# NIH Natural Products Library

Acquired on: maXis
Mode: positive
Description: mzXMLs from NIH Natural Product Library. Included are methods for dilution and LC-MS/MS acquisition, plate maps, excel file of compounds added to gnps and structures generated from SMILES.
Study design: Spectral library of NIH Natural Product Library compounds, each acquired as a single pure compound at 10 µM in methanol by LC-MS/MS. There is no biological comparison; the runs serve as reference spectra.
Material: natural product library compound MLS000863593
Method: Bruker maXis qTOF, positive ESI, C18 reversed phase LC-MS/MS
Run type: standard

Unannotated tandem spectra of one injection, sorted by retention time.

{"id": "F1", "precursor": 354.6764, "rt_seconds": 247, "data": [[100.0785,44],[105.0724,53],[114.0879,76],[145.0942,47],[146.0226,65],[155.0729,46],[162.0727,51],[171.1067,51],[176.9165,47],[189.0610,100],[194.0934,53],[217.0861,59],[218.0999,65],[219.0950,47],[220.0905,48],[239.1004,48],[257.1971,52],[279.9207,50]]}

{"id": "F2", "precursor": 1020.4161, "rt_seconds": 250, "data": [[260.9304,9],[273.0307,7],[297.1029,11],[299.2681,7],[414.2816,8],[456.0248,10],[457.1741,100],[458.1808,28],[459.1741,16],[508.7996,10],[530.7055,8],[580.7606,8],[586.2426,39],[587.2530,25],[588.2417,16],[654.1105,8],[777.0922,8],[944.0004,9]]}

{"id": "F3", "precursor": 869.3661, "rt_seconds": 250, "data": [[147.0674,6],[189.1025,15],[203.1021,6],[232.1140,6],[245.0872,10],[278.1719,7],[380.0623,6],[384.8811,7],[435.1124,9],[435.1939,100],[436.1981,32],[457.1726,15],[458.1856,11],[459.1754,6],[554.1549,7],[629.7703,6],[671.6816,6],[735.5516,6]]}

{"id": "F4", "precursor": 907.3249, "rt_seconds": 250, "data": [[184.0072,11],[211.0756,11],[232.1206,12],[287.2440,11],[329.7669,12],[331.1236,17],[386.0143,11],[406.1388,10],[457.1750,31],[458.1785,20],[459.1967,13],[473.1468,100],[474.1475,22],[475.1415,19],[481.0618,10],[586.2559,11],[673.0699,13],[849.2623,11]]}

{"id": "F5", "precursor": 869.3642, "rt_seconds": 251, "data": [[129.1547,7],[190.1048,8],[191.1150,9],[232.1248,7],[233.1257,6],[233.8464,6],[245.0848,6],[295.3117,8],[363.0907,6],[415.2752,8],[417.1796,6],[435.1925,100],[436.1899,33],[436.2554,6],[437.2032,8],[457.1700,18],[458.1601,8],[759.6487,7]]}

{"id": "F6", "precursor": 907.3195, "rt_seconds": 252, "data": [[240.7632,9],[321.2177,9],[390.9694,7],[406.7853,10],[407.4962,12],[409.0887,8],[416.8910,9],[418.1314,10],[457.1773,13],[458.1792,11],[459.1845,7],[473.0117,7],[473.1443,100],[474.1533,44],[474.5063,12],[475.1517,23],[530.9630,7],[579.9223,7]]}

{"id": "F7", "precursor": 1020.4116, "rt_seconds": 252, "data": [[211.0839,5],[310.1460,5],[321.7530,5],[353.1173,10],[353.1261,7],[354.1431,9],[457.1740,100],[458.1751,17],[459.1880,14],[474.8792,6],[497.2478,6],[511.1618,5],[538.1462,5],[586.2443,57],[587.2451,9],[588.2496,12],[628.6976,5],[682.8289,5]]}

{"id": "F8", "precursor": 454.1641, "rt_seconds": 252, "data": [[100.0030,14],[131.0503,13],[149.1550,13],[160.0018,16],[186.0324,13],[189.0880,12],[199.0271,13],[211.0832,100],[212.0984,13],[213.1023,22],[232.9980,13],[239.0960,15],[252.2623,16],[254.1047,29],[266.0710,12],[331.1168,14],[376.2195,14],[454.1690,15]]}

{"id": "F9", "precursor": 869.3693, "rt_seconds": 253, "data": [[137.0855,7],[160.0773,7],[189.1029,8],[217.0902,6],[232.1202,7],[245.0719,6],[264.1103,6],[272.9651,6],[317.7029,7],[392.1508,6],[434.2040,6],[435.1936,100],[435.2427,13],[435.3079,6],[435.7856,6],[436.1944,24],[437.2147,13],[457.1754,22]]}

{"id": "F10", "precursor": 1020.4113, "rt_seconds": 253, "data": [[211.0526,8],[214.1287,10],[293.8530,9],[324.8664,9],[353.1138,21],[354.1286,8],[393.1920,9],[447.3369,12],[456.9990,8],[457.1755,100],[458.1790,71],[459.1848,33],[505.8637,9],[542.1564,8],[586.2419,66],[587.1331,9],[587.2442,17],[621.7599,10]]}

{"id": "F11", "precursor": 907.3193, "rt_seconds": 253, "data": [[107.9698,14],[229.0923,13],[274.9879,13],[296.9008,15],[348.8220,15],[373.0143,17],[457.1662,40],[465.0888,16],[470.2495,11],[473.1501,100],[473.5398,12],[474.1503,50],[475.1528,30],[476.1376,13],[794.0006,14],[794.8982,11],[795.9366,11],[893.8389,13]]}

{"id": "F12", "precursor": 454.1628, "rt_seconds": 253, "data": [[128.1523,13],[160.0043,24],[168.0443,28],[185.0482,12],[189.0959,12],[192.1629,13],[207.0555,14],[211.0863,100],[212.0839,15],[214.9362,13],[230.0996,18],[239.0810,15],[243.0415,14],[254.1008,39],[255.1019,20],[256.9337,13],[387.0163,15],[452.2715,15]]}

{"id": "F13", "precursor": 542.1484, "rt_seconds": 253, "data": [[211.0920,48],[238.9599,44],[245.9295,39],[254.1085,36],[270.1216,54],[294.1635,36],[357.9510,42],[397.0692,40],[400.8897,43],[404.4683,37],[435.1750,36],[453.9704,47],[455.1628,43],[457.1747,100],[499.0912,42],[507.9339,39],[510.8403,58],[523.3360,42]]}

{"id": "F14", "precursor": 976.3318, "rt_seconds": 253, "data": [[127.0394,10],[457.1749,100],[457.2379,10],[458.1719,51],[459.1801,9],[488.1425,13],[542.1407,8],[554.2116,8],[556.1203,11],[586.2375,10],[666.1126,10],[685.8693,11],[690.2025,9],[694.0143,12],[764.1368,9],[832.6120,8],[871.0119,8],[930.0557,8]]}

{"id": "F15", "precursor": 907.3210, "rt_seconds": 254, "data": [[254.1084,10],[320.1375,7],[327.1914,8],[341.2245,7],[344.1832,7],[416.8621,9],[453.9065,7],[457.1703,14],[459.1797,7],[473.1461,100],[473.8773,9],[474.1547,50],[475.1507,29],[475.9723,7],[476.1497,7],[509.1589,9],[520.6392,8],[686.0618,7]]}

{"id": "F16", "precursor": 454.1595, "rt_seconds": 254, "data": [[142.0536,8],[163.0625,10],[168.0421,28],[178.0158,12],[189.1051,12],[191.1166,10],[211.0839,100],[213.1024,10],[245.0966,9],[254.1024,20],[255.0833,8],[255.1078,10],[265.0814,9],[286.0931,9],[340.1277,19],[378.2370,9],[435.1875,9],[435.2137,12]]}

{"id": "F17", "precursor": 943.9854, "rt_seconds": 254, "data": [[254.1020,66],[295.0584,27],[308.1964,31],[354.9034,34],[379.2092,29],[457.1798,100],[458.1908,36],[473.1714,26],[507.1265,46],[509.0107,30],[509.1089,54],[509.1773,45],[515.1270,31],[527.1266,33],[555.1628,29],[579.1743,28],[835.0311,26],[943.9819,69]]}

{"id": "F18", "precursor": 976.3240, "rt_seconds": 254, "data": [[211.0756,5],[251.9239,5],[425.3040,5],[427.0708,5],[431.7851,6],[457.1737,100],[458.1793,37],[459.1897,13],[459.2280,6],[460.1822,6],[535.9594,6],[539.1110,5],[541.1509,5],[542.1495,11],[556.1647,5],[569.0784,4],[583.9163,6],[920.9485,5]]}

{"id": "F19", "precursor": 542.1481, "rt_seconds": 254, "data": [[116.1067,38],[189.0988,35],[193.0467,40],[211.0888,43],[233.1285,31],[260.9562,33],[272.0253,37],[288.1015,35],[318.0540,39],[321.9320,32],[344.9221,31],[349.3721,35],[454.1482,39],[456.0121,52],[457.1729,100],[458.1675,32],[496.1916,39],[499.1296,38]]}

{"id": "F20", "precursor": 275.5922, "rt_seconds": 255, "data": [[132.0386,86],[163.0574,72],[171.9970,61],[176.0971,62],[178.0307,60],[188.0493,58],[191.0388,55],[192.0580,57],[209.0736,61],[213.0859,61],[218.0826,80],[219.0731,61],[223.0779,100],[229.0151,73],[237.0740,86],[243.0851,80],[246.0725,66],[247.0369,64]]}

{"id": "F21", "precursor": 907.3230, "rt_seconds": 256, "data": [[176.8374,8],[211.0814,8],[221.7650,9],[254.2638,10],[274.7469,8],[320.3191,8],[363.0524,7],[405.0366,8],[436.1925,10],[443.8956,9],[457.1728,18],[473.1477,100],[474.1558,18],[475.1509,24],[476.1606,9],[541.9661,9],[646.5328,7],[791.9824,9]]}

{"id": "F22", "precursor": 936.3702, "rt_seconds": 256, "data": [[277.1483,14],[278.1587,12],[322.2312,15],[331.1563,14],[400.7380,10],[413.9535,15],[457.1711,60],[458.1625,10],[458.2802,10],[502.2003,100],[503.2029,45],[504.1907,10],[506.1946,11],[508.0043,11],[665.3162,12],[703.7847,12],[733.7445,12],[834.0248,10]]}

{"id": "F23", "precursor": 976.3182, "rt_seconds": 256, "data": [[214.1519,11],[229.0921,9],[332.2184,11],[348.3015,10],[351.0258,9],[408.9394,10],[413.1845,11],[457.1766,100],[457.7445,10],[458.1809,38],[461.1779,9],[502.2027,10],[544.1924,9],[634.3488,9],[672.9048,9],[688.6864,10],[741.3226,9],[854.9852,10]]}

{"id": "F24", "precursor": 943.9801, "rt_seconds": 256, "data": [[354.8659,25],[434.1954,27],[447.5345,28],[451.4799,29],[457.1718,100],[458.1786,46],[459.1840,22],[502.2126,20],[507.2385,21],[511.2989,21],[529.1249,21],[552.0065,22],[562.9842,21],[616.2135,27],[714.2302,29],[736.4156,22],[871.0113,21],[916.0204,25]]}

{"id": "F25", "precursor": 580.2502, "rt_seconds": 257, "data": [[119.0487,100],[188.0766,25],[189.0646,52],[190.0662,44],[207.9413,28],[230.1002,38],[233.0791,53],[248.1085,86],[263.8418,26],[307.2747,24],[351.9027,35],[357.1290,25],[368.1596,24],[432.1488,25],[450.1263,24],[450.1589,28],[493.1965,61],[580.2487,28]]}

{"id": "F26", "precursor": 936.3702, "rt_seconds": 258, "data": [[315.1465,28],[367.2055,27],[420.8336,21],[448.5246,30],[457.1759,44],[458.1647,22],[459.1841,23],[502.1997,100],[503.1904,66],[518.8242,34],[586.2368,57],[602.2278,32],[688.1252,35],[721.4239,23],[756.3445,27],[833.0366,32],[834.7953,22],[922.0060,24]]}

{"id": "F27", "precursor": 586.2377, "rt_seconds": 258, "data": [[112.0802,20],[119.0503,17],[174.9842,17],[185.0697,21],[242.0617,22],[250.7185,23],[277.1516,22],[297.0994,18],[315.9206,22],[322.0525,18],[336.0893,19],[353.1261,100],[355.1133,19],[371.6889,22],[430.8342,22],[502.1998,60],[503.2095,17],[586.2437,37]]}

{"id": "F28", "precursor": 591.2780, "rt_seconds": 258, "data": [[112.0742,21],[144.1050,27],[155.0126,42],[157.0197,21],[185.9969,26],[200.9576,20],[218.0990,21],[255.1694,100],[256.1756,27],[337.9272,26],[348.2271,20],[355.1358,25],[366.2421,57],[367.2373,32],[455.7272,18],[457.1600,19],[458.1395,23],[474.1154,19]]}

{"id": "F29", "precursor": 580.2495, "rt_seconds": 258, "data": [[102.0494,55],[209.9551,43],[222.0822,38],[230.1033,83],[233.0858,100],[248.1144,49],[253.1573,43],[337.1337,43],[349.0744,45],[403.1520,45],[432.1346,47],[440.0668,55],[475.1828,53],[477.1963,55],[490.1776,48],[507.1442,52],[518.1668,40],[580.2456,45]]}

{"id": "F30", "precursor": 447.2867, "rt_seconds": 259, "data": [[109.9412,59],[116.0444,31],[162.1310,61],[165.8547,14],[166.1265,18],[178.1074,35],[200.9661,36],[246.1165,37],[255.1595,34],[295.1129,48],[305.1708,51],[310.8505,5],[315.1212,42],[339.0623,26],[365.9402,33],[447.2925,100]]}
